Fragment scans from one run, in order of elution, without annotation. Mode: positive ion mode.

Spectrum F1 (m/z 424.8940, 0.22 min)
very strong [over 70%] at m/z 381.0243.
medium [10 to 30%] at m/z 226.9512 / 96.9213 / 112.8939 / 199.9866 / 242.9192.
weak [up to 10%] at m/z 304.8998 / 390.9969 / 269.0415 / 191.0404.

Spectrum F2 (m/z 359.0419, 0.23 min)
very strong [over 70%] at m/z 359.0423.
medium [10 to 30%] at m/z 269.0478 / 301.0358.
weak [up to 10%] at m/z 204.0227 / 199.9864 / 134.0171 / 96.9215 / 112.8953 / 255.0331 / 315.0516.

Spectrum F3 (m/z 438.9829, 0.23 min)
very strong [over 70%] at m/z 403.0068.
medium [10 to 30%] at m/z 381.0244 / 404.0083.
weak [up to 10%] at m/z 80.9470 / 256.8235 / 196.8598 / 405.0048 / 206.8941 / 382.0208 / 396.9919.

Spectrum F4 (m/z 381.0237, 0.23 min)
very strong [over 70%] at m/z 203.0495.
strong [30 to 70%] at m/z 381.0243.
medium [10 to 30%] at m/z 80.9474.
weak [up to 10%] at m/z 207.0144 / 198.8596 / 206.8923 / 204.0591 / 208.8909 / 323.0208 / 199.9901.

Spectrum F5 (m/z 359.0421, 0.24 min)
very strong [over 70%] at m/z 359.0434.
medium [10 to 30%] at m/z 269.0455 / 301.0373.
weak [up to 10%] at m/z 204.0244 / 199.9864 / 257.0450 / 287.0582 / 315.0495 / 255.0327 / 302.0386.

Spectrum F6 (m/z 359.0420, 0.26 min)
very strong [over 70%] at m/z 359.0420.
medium [10 to 30%] at m/z 269.0449.
weak [up to 10%] at m/z 199.9899 / 301.0363 / 204.0216 / 315.0507 / 255.0329 / 178.0074 / 270.0514 / 297.0412.

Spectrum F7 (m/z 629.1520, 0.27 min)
very strong [over 70%] at m/z 337.0603.
medium [10 to 30%] at m/z 315.0778 / 338.0634.
weak [up to 10%] at m/z 629.1548 / 316.0781 / 339.0645 / 204.0225 / 203.0772 / 279.0524.

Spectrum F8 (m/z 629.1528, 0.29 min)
very strong [over 70%] at m/z 337.0600.
medium [10 to 30%] at m/z 315.0787 / 338.0630.
weak [up to 10%] at m/z 629.1521 / 316.0796 / 204.0229 / 203.0441 / 339.0679 / 247.0573.

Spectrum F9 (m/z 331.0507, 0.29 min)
very strong [over 70%] at m/z 331.0514.
medium [10 to 30%] at m/z 305.0649 / 287.0512 / 243.0607 / 269.0430.
weak [up to 10%] at m/z 181.0641 / 225.0492 / 207.0435 / 306.0623 / 251.0446.

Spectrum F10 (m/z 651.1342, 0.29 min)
very strong [over 70%] at m/z 315.0792 / 359.0417.
medium [10 to 30%] at m/z 651.1365.
weak [up to 10%] at m/z 316.0815 / 360.0482 / 403.0057 / 199.9906 / 317.0805 / 337.0562 / 269.0442.

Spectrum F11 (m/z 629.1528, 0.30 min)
very strong [over 70%] at m/z 337.0605.
medium [10 to 30%] at m/z 338.0617 / 315.0768.
weak [up to 10%] at m/z 629.1574 / 316.0850 / 339.0632 / 203.0773 / 204.0228 / 233.0496 / 203.0547.

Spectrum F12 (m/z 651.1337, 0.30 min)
very strong [over 70%] at m/z 315.0786.
strong [30 to 70%] at m/z 359.0415.
medium [10 to 30%] at m/z 651.1373.
weak [up to 10%] at m/z 316.0793 / 360.0465 / 269.0453 / 203.0522 / 403.0070 / 438.9858 / 375.0105.

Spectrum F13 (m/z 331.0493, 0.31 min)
very strong [over 70%] at m/z 331.0489.
medium [10 to 30%] at m/z 287.0539.
weak [up to 10%] at m/z 305.0685 / 243.0632 / 225.0540 / 181.0615 / 217.0922 / 244.0676 / 269.0467 / 245.0353.

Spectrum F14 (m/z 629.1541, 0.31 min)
very strong [over 70%] at m/z 337.0609.
medium [10 to 30%] at m/z 315.0786 / 338.0638.
weak [up to 10%] at m/z 629.1525 / 279.0562 / 339.0655 / 316.0836 / 203.0757 / 235.0185 / 537.0278.

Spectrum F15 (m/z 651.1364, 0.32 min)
very strong [over 70%] at m/z 315.0797.
strong [30 to 70%] at m/z 359.0415.
medium [10 to 30%] at m/z 651.1377 / 316.0783.
weak [up to 10%] at m/z 337.0627 / 255.0307 / 360.0424 / 356.0407 / 361.0477 / 219.0272.

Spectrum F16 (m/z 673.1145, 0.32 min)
very strong [over 70%] at m/z 673.1134.
strong [30 to 70%] at m/z 337.0600 / 315.0827.
medium [10 to 30%] at m/z 381.0326 / 338.0642 / 316.0798.
weak [up to 10%] at m/z 382.0376 / 454.9497 / 403.0011 / 354.9331.

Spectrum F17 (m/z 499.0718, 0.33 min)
very strong [over 70%] at m/z 331.0421.
strong [30 to 70%] at m/z 349.0554 / 305.0636 / 287.0551.
medium [10 to 30%] at m/z 337.0679 / 267.0006 / 307.0011 / 393.0226 / 203.0494 / 391.0630.

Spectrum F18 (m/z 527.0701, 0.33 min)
very strong [over 70%] at m/z 337.0603.
strong [30 to 70%] at m/z 359.0418.
medium [10 to 30%] at m/z 191.0150 / 360.0485.
weak [up to 10%] at m/z 338.0641 / 361.9074 / 336.9408 / 239.2455 / 180.9025 / 333.0698.

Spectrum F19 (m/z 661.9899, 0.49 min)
very strong [over 70%] at m/z 659.9819.
strong [30 to 70%] at m/z 622.0193.
medium [10 to 30%] at m/z 203.0471 / 558.9186.
weak [up to 10%] at m/z 419.9048 / 641.4774 / 219.0278 / 407.9440 / 640.8454 / 430.9647.

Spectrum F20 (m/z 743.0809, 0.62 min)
very strong [over 70%] at m/z 644.0134.
medium [10 to 30%] at m/z 379.9000 / 645.0267 / 664.0358 / 645.2548 / 625.3693 / 565.0762.
weak [up to 10%] at m/z 403.0080 / 520.9811 / 643.9435.

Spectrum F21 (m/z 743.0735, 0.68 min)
very strong [over 70%] at m/z 644.0172.
strong [30 to 70%] at m/z 645.0154.
medium [10 to 30%] at m/z 122.0543.
weak [up to 10%] at m/z 593.1552 / 210.0448 / 646.0127 / 674.8723 / 344.0148 / 612.8904 / 602.0295.

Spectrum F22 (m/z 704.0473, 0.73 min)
very strong [over 70%] at m/z 644.0112.
medium [10 to 30%] at m/z 645.0170.
weak [up to 10%] at m/z 643.9221 / 602.0187 / 629.9583 / 83.0218 / 647.0314 / 337.1090 / 646.0316 / 659.9505.

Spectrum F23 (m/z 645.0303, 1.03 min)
very strong [over 70%] at m/z 83.0101 / 218.9707.
strong [30 to 70%] at m/z 488.7533 / 530.9443 / 606.9171 / 522.8235 / 246.9697 / 424.8994 / 462.8639 / 564.7202.

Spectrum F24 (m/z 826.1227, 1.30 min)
very strong [over 70%] at m/z 622.0295.
medium [10 to 30%] at m/z 188.0662 / 205.0981 / 623.0389 / 189.0728.
weak [up to 10%] at m/z 80.9472 / 415.9624 / 426.9662 / 160.0968 / 274.8741.

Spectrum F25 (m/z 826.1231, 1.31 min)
very strong [over 70%] at m/z 622.0300.
medium [10 to 30%] at m/z 205.0962 / 623.0367 / 188.0703.
weak [up to 10%] at m/z 249.0616 / 227.0887 / 389.0229 / 654.0079 / 631.0289 / 726.9300.

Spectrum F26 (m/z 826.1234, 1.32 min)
very strong [over 70%] at m/z 622.0282.
strong [30 to 70%] at m/z 205.0957.
medium [10 to 30%] at m/z 188.0681 / 206.0974 / 623.0282.
weak [up to 10%] at m/z 644.0051 / 623.9988 / 745.9087 / 427.0162 / 207.1079.

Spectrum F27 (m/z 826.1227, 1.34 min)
very strong [over 70%] at m/z 622.0306.
medium [10 to 30%] at m/z 205.0950 / 188.0661.
weak [up to 10%] at m/z 475.9961 / 206.1001 / 623.0302 / 621.9056 / 621.9681 / 749.8432 / 331.9514.

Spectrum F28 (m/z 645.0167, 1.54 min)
very strong [over 70%] at m/z 645.0177.
medium [10 to 30%] at m/z 626.8880 / 577.8990 / 175.0323 / 249.0443 / 332.8255 / 476.7314 / 584.9931.
weak [up to 10%] at m/z 526.7579 / 450.8465.

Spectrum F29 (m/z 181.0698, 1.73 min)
very strong [over 70%] at m/z 181.0691.
medium [10 to 30%] at m/z 124.0499 / 141.9572 / 90.9489.
weak [up to 10%] at m/z 97.9652 / 177.9814 / 111.9508 / 106.9430.

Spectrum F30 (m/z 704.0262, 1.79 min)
very strong [over 70%] at m/z 644.0166.
medium [10 to 30%] at m/z 645.0150.
weak [up to 10%] at m/z 84.1088 / 646.0247 / 334.8964 / 598.9554 / 644.9146 / 562.8843 / 646.3610 / 645.9822.

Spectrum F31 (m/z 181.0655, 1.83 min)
very strong [over 70%] at m/z 125.9587 / 124.0462 / 97.9663 / 159.9716.
strong [30 to 70%] at m/z 141.9592 / 107.0713.

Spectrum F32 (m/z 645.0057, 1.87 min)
very strong [over 70%] at m/z 645.0114.
medium [10 to 30%] at m/z 341.8396 / 342.9105 / 416.8706 / 606.9056.
weak [up to 10%] at m/z 536.7858 / 643.3204 / 506.8778 / 540.8876.

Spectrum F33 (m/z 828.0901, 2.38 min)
very strong [over 70%] at m/z 828.0836.
medium [10 to 30%] at m/z 240.1308 / 226.1229 / 203.0522 / 185.0882 / 187.0696 / 554.9318 / 553.2550 / 785.8385 / 644.0248.

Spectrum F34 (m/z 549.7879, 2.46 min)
very strong [over 70%] at m/z 549.7868.
medium [10 to 30%] at m/z 296.1504.
weak [up to 10%] at m/z 175.1196 / 159.0847 / 324.1407 / 170.0574 / 481.2692 / 227.1528 / 297.1501 / 325.1483.

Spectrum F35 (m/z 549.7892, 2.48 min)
very strong [over 70%] at m/z 549.7869.
medium [10 to 30%] at m/z 175.1177 / 110.0700 / 324.1407.
weak [up to 10%] at m/z 297.1439 / 533.3076 / 138.0618 / 281.1687 / 290.1349 / 480.4983.

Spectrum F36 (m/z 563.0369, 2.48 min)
very strong [over 70%] at m/z 293.0122.
medium [10 to 30%] at m/z 294.0142 / 180.0928.
weak [up to 10%] at m/z 295.0094 / 315.0042 / 438.2221 / 311.0165 / 335.1655 / 537.9796 / 132.9857.

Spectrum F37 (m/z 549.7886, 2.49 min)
very strong [over 70%] at m/z 549.7805.
strong [30 to 70%] at m/z 296.1493.
medium [10 to 30%] at m/z 441.0031 / 450.9061 / 324.1436 / 297.1579 / 540.7751 / 175.1277 / 462.9733 / 262.0891.

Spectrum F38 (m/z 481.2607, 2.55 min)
very strong [over 70%] at m/z 481.2612.
medium [10 to 30%] at m/z 247.1068 / 403.0348 / 399.1624 / 378.9572 / 86.0967 / 159.0891.
weak [up to 10%] at m/z 196.8647 / 411.9535 / 269.9703.

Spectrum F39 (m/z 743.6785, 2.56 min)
very strong [over 70%] at m/z 743.6850.
medium [10 to 30%] at m/z 504.7658 / 240.1311 / 722.2149 / 644.0141 / 648.9562 / 681.8479 / 739.0063 / 661.7274 / 166.0547.

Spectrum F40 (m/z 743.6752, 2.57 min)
very strong [over 70%] at m/z 743.6701.
medium [10 to 30%] at m/z 680.3361 / 240.1303 / 578.8182 / 135.0107 / 268.1293 / 738.3999 / 648.9507 / 355.1577 / 642.9503.

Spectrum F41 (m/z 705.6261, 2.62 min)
very strong [over 70%] at m/z 644.0068.
medium [10 to 30%] at m/z 645.0071 / 594.6371 / 653.8910.
weak [up to 10%] at m/z 645.9549 / 655.3641 / 300.1544 / 121.0206 / 611.0133 / 703.2618.

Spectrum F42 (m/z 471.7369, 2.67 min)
very strong [over 70%] at m/z 86.0967.
medium [10 to 30%] at m/z 132.1022 / 296.1453 / 245.1785 / 328.8842 / 159.0952 / 289.1250 / 269.0817.
weak [up to 10%] at m/z 185.0531 / 340.1238.

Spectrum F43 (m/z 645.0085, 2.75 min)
very strong [over 70%] at m/z 645.0116.
strong [30 to 70%] at m/z 175.0350 / 508.8955 / 555.8444.
medium [10 to 30%] at m/z 627.1171 / 476.5697 / 590.1681 / 602.0289 / 528.6755 / 540.8221.

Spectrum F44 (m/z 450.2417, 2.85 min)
very strong [over 70%] at m/z 450.2434.
medium [10 to 30%] at m/z 344.8763.
weak [up to 10%] at m/z 371.0500 / 188.0967 / 173.0790 / 187.1469 / 335.1442 / 257.0915 / 344.0003 / 404.0281.

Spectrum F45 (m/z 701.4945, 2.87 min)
very strong [over 70%] at m/z 644.0112.
medium [10 to 30%] at m/z 645.0122 / 701.4919.
weak [up to 10%] at m/z 556.9026 / 673.9208 / 302.9422 / 684.4272 / 328.0742 / 631.4904 / 444.1851.

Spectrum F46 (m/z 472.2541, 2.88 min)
very strong [over 70%] at m/z 472.2520.
medium [10 to 30%] at m/z 469.7565 / 188.1090.
weak [up to 10%] at m/z 316.2212 / 324.9629 / 359.0487 / 86.0985 / 260.1508 / 290.8303 / 323.1872.

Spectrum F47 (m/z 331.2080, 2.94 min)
very strong [over 70%] at m/z 331.2089.
medium [10 to 30%] at m/z 283.1110 / 255.1076 / 301.1184 / 241.0944 / 191.0747.
weak [up to 10%] at m/z 240.0824 / 147.1154 / 80.9474 / 212.0959.

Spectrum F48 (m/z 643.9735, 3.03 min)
very strong [over 70%] at m/z 337.2458 / 641.2609 / 370.9711 / 514.8025 / 310.7831.
strong [30 to 70%] at m/z 274.9235 / 602.0209 / 135.0057 / 494.0472 / 216.9247.

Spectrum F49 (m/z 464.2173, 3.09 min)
very strong [over 70%] at m/z 464.2167.
medium [10 to 30%] at m/z 297.1185 / 420.9890 / 296.8553 / 180.0695 / 325.0410 / 221.1595.
weak [up to 10%] at m/z 329.0972 / 291.8839 / 354.9822.

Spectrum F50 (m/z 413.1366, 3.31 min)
very strong [over 70%] at m/z 142.9372.
weak [up to 10%] at m/z 160.9472 / 178.9725 / 271.2065 / 411.2187 / 175.0315 / 391.0570 / 312.9736 / 198.1370 / 249.0600.

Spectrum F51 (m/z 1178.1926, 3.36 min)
very strong [over 70%] at m/z 274.0900.
strong [30 to 70%] at m/z 204.0845 / 186.0730 / 292.1028.
medium [10 to 30%] at m/z 256.0815 / 275.0907 / 217.0795 / 179.0305 / 1097.5952 / 187.0796.

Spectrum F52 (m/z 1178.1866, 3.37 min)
very strong [over 70%] at m/z 274.0899.
strong [30 to 70%] at m/z 204.0859 / 292.0976.
medium [10 to 30%] at m/z 217.0826 / 1142.5449 / 1178.1862 / 189.0821 / 256.0784 / 161.0907 / 1121.6779.

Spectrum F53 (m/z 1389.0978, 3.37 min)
very strong [over 70%] at m/z 274.0894.
strong [30 to 70%] at m/z 1389.1082 / 292.1010.
medium [10 to 30%] at m/z 974.4728 / 1379.0936 / 1328.7670 / 1347.0616 / 1346.9415 / 1347.2017 / 1350.8447.

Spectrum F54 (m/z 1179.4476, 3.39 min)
very strong [over 70%] at m/z 274.0915.
strong [30 to 70%] at m/z 292.1002 / 204.0870 / 293.1039.
medium [10 to 30%] at m/z 186.0711 / 126.0541 / 217.0838 / 218.0887 / 197.0378 / 1117.4862.

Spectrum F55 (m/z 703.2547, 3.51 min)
very strong [over 70%] at m/z 644.0107.
medium [10 to 30%] at m/z 703.2498 / 584.7750 / 632.1699 / 645.0286 / 408.9183 / 451.1429 / 543.7578.
weak [up to 10%] at m/z 428.8482 / 353.3161.

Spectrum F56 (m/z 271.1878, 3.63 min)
very strong [over 70%] at m/z 271.1875.
medium [10 to 30%] at m/z 255.1603.
weak [up to 10%] at m/z 264.0196 / 113.0969 / 174.0688 / 121.0977 / 253.1855 / 269.0871 / 95.0838.

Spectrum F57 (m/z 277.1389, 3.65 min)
very strong [over 70%] at m/z 277.1393.
medium [10 to 30%] at m/z 275.2690.
weak [up to 10%] at m/z 214.9415 / 217.1633 / 219.0577 / 193.0489.

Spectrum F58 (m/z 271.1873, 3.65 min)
very strong [over 70%] at m/z 271.1877.
weak [up to 10%] at m/z 256.2643 / 255.1636 / 149.0533 / 255.1173 / 253.1285 / 235.1663 / 137.0944 / 222.9409 / 195.1323.

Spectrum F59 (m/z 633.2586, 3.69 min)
very strong [over 70%] at m/z 633.2574.
strong [30 to 70%] at m/z 299.1375.
weak [up to 10%] at m/z 333.1416 / 369.1398 / 267.1098 / 383.1557 / 548.8392 / 376.1179 / 427.1586 / 428.1489.

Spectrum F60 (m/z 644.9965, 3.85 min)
very strong [over 70%] at m/z 387.0139 / 315.1313 / 521.0289.
strong [30 to 70%] at m/z 488.8754 / 294.9116 / 419.1159 / 529.0242 / 446.9500 / 558.1027 / 322.8628.

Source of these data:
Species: Homo sapiens
Acquired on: maXis
Study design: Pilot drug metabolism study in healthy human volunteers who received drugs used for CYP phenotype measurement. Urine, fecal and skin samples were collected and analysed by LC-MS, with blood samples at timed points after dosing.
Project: DrugMetabolism
Accession: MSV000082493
